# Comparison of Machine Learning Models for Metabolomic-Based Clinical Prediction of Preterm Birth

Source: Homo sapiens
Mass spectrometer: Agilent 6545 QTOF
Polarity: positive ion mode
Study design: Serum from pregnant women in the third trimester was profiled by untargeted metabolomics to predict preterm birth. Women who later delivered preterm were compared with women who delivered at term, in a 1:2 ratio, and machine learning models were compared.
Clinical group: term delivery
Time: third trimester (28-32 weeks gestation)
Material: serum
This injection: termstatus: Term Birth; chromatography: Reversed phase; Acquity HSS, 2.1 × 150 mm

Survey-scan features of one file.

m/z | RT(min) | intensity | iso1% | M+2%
221.078 | 3.62 | 2.4e3 | - | -
154.084 | 3.62 | 2.2e3 | - | -
369.189 | 3.62 | 4.8e2 | - | -
478.250 | 3.63 | 2.8e3 | - | -
182.082 | 3.63 | 1.7e3 | - | -
239.088 | 3.63 | 1.3e3 | - | -
180.100 | 3.63 | 1.0e3 | - | -
515.282 | 3.63 | 9.1e2 | - | -
194.078 | 3.63 | 7.4e2 | - | -
168.100 | 3.63 | 6.4e2 | - | -
275.136 | 3.63 | 1.4e3 | - | -
259.078 | 3.63 | 6.6e2 | - | -
653.361 | 3.64 | 6.9e2 | - | -
374.203 | 3.64 | 6.9e2 | - | -
166.084 | 3.64 | 2.7e3 | - | -
189.123 | 3.64 | 2.3e3 | - | -
437.223 | 3.64 | 7.3e2 | - | -
228.133 | 3.64 | 4.8e2 | - | -
125.535 | 3.66 | 9.8e2 | - | -
171.099 | 3.67 | 2.2e3 | - | -
204.060 | 3.67 | 5.7e2 | - | -
198.083 | 3.67 | 2.8e3 | 18 | -
97.538 | 3.67 | 9.1e2 | - | -
117.549 | 3.68 | 3.4e3 | - | -
133.065 | 3.68 | 2.0e3 | - | -
311.126 | 3.68 | 1.9e3 | - | -
413.214 | 3.68 | 1.3e3 | 27 | -
124.007 | 3.68 | 1.0e3 | - | -
106.041 | 3.68 | 8.9e2 | - | -
189.607 | 3.68 | 8.5e2 | - | -
290.090 | 3.68 | 7.3e2 | - | -
424.209 | 3.68 | 6.1e2 | - | -
90.976 | 3.68 | 5.1e2 | - | -
102.091 | 3.68 | 3.1e3 | - | -
234.110 | 3.68 | 1.8e3 | - | -
153.578 | 3.68 | 1.6e3 | - | -
96.080 | 3.68 | 1.5e3 | - | -
76.523 | 3.68 | 1.1e3 | - | -
122.547 | 3.68 | 1.1e3 | - | -
214.015 | 3.68 | 6.9e2 | - | -
357.210 | 3.68 | 5.5e2 | - | -
208.133 | 3.68 | 5.4e2 | - | -
531.313 | 3.70 | 1.1e3 | - | -
172.097 | 3.70 | 7.8e2 | - | -
158.096 | 3.71 | 1.0e3 | - | -
199.056 | 3.71 | 5.2e2 | - | -
184.097 | 3.71 | 1.1e3 | - | -
344.156 | 3.71 | 1.1e3 | - | -
217.097 | 3.72 | 2.4e3 | - | -
195.099 | 3.72 | 2.4e3 | 13 | -
238.104 | 3.72 | 1.2e3 | - | -
213.110 | 3.73 | 3.2e3 | - | -
338.133 | 3.73 | 9.3e2 | - | -
259.114 | 3.73 | 8.0e2 | - | -
130.030 | 3.73 | 7.6e2 | - | -
255.086 | 3.73 | 7.5e2 | - | -
137.559 | 3.73 | 7.2e2 | - | -
225.043 | 3.74 | 2.6e3 | - | -
163.073 | 3.74 | 2.3e3 | - | -
136.046 | 3.74 | 9.5e2 | - | -
142.054 | 3.74 | 8.2e2 | - | -
167.078 | 3.74 | 5.8e2 | - | -
114.055 | 3.74 | 5.7e2 | - | -
107.966 | 3.74 | 5.6e2 | - | -
127.041 | 3.74 | 5.5e2 | - | -
206.087 | 3.74 | 5.0e2 | - | -
131.049 | 3.74 | 2.2e3 | - | -
81.017 | 3.74 | 1.4e3 | - | -
180.578 | 3.74 | 7.3e2 | - | -
160.064 | 3.74 | 5.9e2 | - | -
122.044 | 3.75 | 2.1e3 | - | -
169.086 | 3.75 | 1.4e3 | - | -
335.157 | 3.75 | 1.2e3 | - | -
249.070 | 3.75 | 1.2e3 | - | -
110.535 | 3.75 | 8.5e2 | - | -
151.075 | 3.75 | 7.8e2 | - | -
102.032 | 3.75 | 7.3e2 | - | -
205.103 | 3.75 | 6.2e2 | - | -
273.128 | 3.75 | 4.9e2 | - | -
653.361 | 3.75 | 2.6e3 | - | -
187.096 | 3.75 | 8.5e2 | - | -
243.053 | 3.75 | 6.7e2 | - | -
365.175 | 3.75 | 6.0e2 | - | -
445.241 | 3.76 | 4.9e2 | - | -
352.221 | 3.77 | 8.5e2 | - | -
252.133 | 3.77 | 1.6e3 | - | -
159.112 | 3.77 | 1.1e3 | - | -
129.101 | 3.77 | 6.4e2 | - | -
330.177 | 3.78 | 2.8e3 | 15 | -
207.062 | 3.78 | 9.6e2 | - | -
499.250 | 3.78 | 5.1e2 | - | -
239.138 | 3.78 | 1.0e3 | - | -
319.134 | 3.79 | 1.7e3 | - | -
140.107 | 3.79 | 1.6e3 | - | -
211.143 | 3.79 | 6.5e2 | - | -
478.250 | 3.79 | 1.7e3 | - | -
446.226 | 3.79 | 8.5e2 | - | -
185.079 | 3.80 | 3.4e3 | - | -
190.084 | 3.80 | 1.8e3 | - | -
321.049 | 3.80 | 6.2e2 | - | -
133.538 | 3.80 | 1.1e3 | - | -
122.054 | 3.80 | 7.5e2 | - | -
388.182 | 3.80 | 7.4e2 | - | -
318.177 | 3.80 | 6.4e2 | - | -
159.049 | 3.80 | 5.1e2 | - | -
171.112 | 3.81 | 3.1e3 | - | -
144.102 | 3.81 | 2.1e3 | - | -
448.240 | 3.81 | 2.1e3 | 24 | -
556.308 | 3.81 | 1.7e3 | - | -
617.313 | 3.82 | 1.4e3 | 29 | -
125.107 | 3.82 | 1.3e3 | - | -
432.209 | 3.82 | 1.1e3 | - | -
267.120 | 3.82 | 7.5e2 | - | -
472.218 | 3.82 | 6.5e2 | 40 | -
344.156 | 3.82 | 8.4e2 | - | -
410.226 | 3.82 | 6.0e2 | - | -
408.247 | 3.82 | 5.6e2 | - | -
178.083 | 3.83 | 2.1e3 | - | -
315.147 | 3.83 | 1.3e3 | 66 | -
464.234 | 3.83 | 1.3e3 | 47 | -
271.114 | 3.83 | 2.5e3 | - | -
229.104 | 3.83 | 2.2e3 | - | -
501.266 | 3.83 | 1.3e3 | - | -
520.260 | 3.83 | 6.6e2 | - | -
102.091 | 3.84 | 2.4e3 | - | -
295.129 | 3.84 | 8.9e2 | - | -
197.127 | 3.84 | 6.2e2 | - | -
111.080 | 3.84 | 5.3e2 | - | -
248.127 | 3.84 | 1.6e3 | 21 | -
506.303 | 3.84 | 7.1e2 | - | -
246.169 | 3.85 | 2.6e3 | 17 | -
197.078 | 3.85 | 2.4e3 | - | -
243.083 | 3.85 | 1.1e3 | - | -
361.171 | 3.85 | 8.6e2 | - | -
360.188 | 3.85 | 6.5e2 | - | -
575.302 | 3.85 | 4.9e2 | - | -
529.292 | 3.85 | 1.7e3 | - | -
243.119 | 3.85 | 1.5e3 | - | -
245.135 | 3.85 | 1.1e3 | - | -
291.131 | 3.85 | 9.3e2 | - | -
225.073 | 3.86 | 2.4e3 | 11 | -
247.144 | 3.86 | 1.9e3 | - | -
239.088 | 3.86 | 1.4e3 | - | -
294.133 | 3.86 | 1.0e3 | - | -
269.127 | 3.86 | 1.0e3 | - | -
142.976 | 3.86 | 8.2e2 | - | -
505.300 | 3.87 | 2.1e3 | - | -
490.251 | 3.87 | 6.0e2 | - | -
272.127 | 3.87 | 4.8e2 | - | -
484.262 | 3.87 | 1.1e3 | - | -
285.129 | 3.87 | 6.1e2 | - | -
299.145 | 3.88 | 2.3e3 | 19 | -
215.089 | 3.88 | 1.9e3 | - | -
168.019 | 3.88 | 1.5e3 | - | -
307.127 | 3.88 | 1.4e3 | 21 | -
185.115 | 3.88 | 7.0e2 | - | -
170.015 | 3.88 | 5.1e2 | - | -
195.099 | 3.88 | 2.5e3 | - | -
202.180 | 3.89 | 8.9e2 | - | -
375.056 | 3.89 | 8.8e2 | - | -
524.282 | 3.89 | 8.8e2 | 34 | -
256.024 | 3.90 | 7.0e2 | - | -
281.133 | 3.90 | 5.5e2 | - | -
193.046 | 3.90 | 2.5e3 | - | -
236.115 | 3.90 | 1.8e3 | - | -
171.065 | 3.90 | 9.3e2 | - | -
138.091 | 3.91 | 9.2e2 | - | -
250.083 | 3.91 | 6.0e2 | - | -
330.177 | 3.91 | 2.4e3 | 18 | -
308.109 | 3.91 | 9.5e2 | - | -
194.079 | 3.91 | 6.7e2 | - | -
280.123 | 3.91 | 6.3e2 | - | -
240.158 | 3.92 | 5.3e2 | - | -
125.107 | 3.93 | 1.5e3 | - | -
258.206 | 3.93 | 8.4e2 | - | -
437.224 | 3.93 | 5.0e2 | - | -
144.102 | 3.93 | 2.9e3 | - | -
140.068 | 3.93 | 1.1e3 | - | -
208.094 | 3.93 | 9.2e2 | - | -
179.127 | 3.93 | 5.4e2 | - | -
112.076 | 3.93 | 5.1e2 | - | -
122.096 | 3.94 | 2.9e3 | - | -
125.059 | 3.94 | 2.3e3 | - | -
88.039 | 3.94 | 1.1e3 | - | -
147.041 | 3.94 | 1.0e3 | - | -
125.541 | 3.94 | 8.0e2 | - | -
289.124 | 3.94 | 1.7e3 | - | -
478.250 | 3.94 | 1.7e3 | 23 | -
190.084 | 3.94 | 1.3e3 | - | -
521.294 | 3.94 | 1.1e3 | 33 | -
191.029 | 3.94 | 1.0e3 | - | -
225.159 | 3.94 | 5.2e2 | - | -
128.070 | 3.94 | 4.8e2 | - | -
194.117 | 3.95 | 1.8e3 | - | -
445.230 | 3.95 | 1.4e3 | - | -
650.312 | 3.95 | 8.6e2 | 35 | -
344.226 | 3.95 | 6.1e2 | - | -
413.214 | 3.95 | 5.4e2 | - | -
303.131 | 3.95 | 1.7e3 | - | -
265.154 | 3.95 | 1.1e3 | - | -
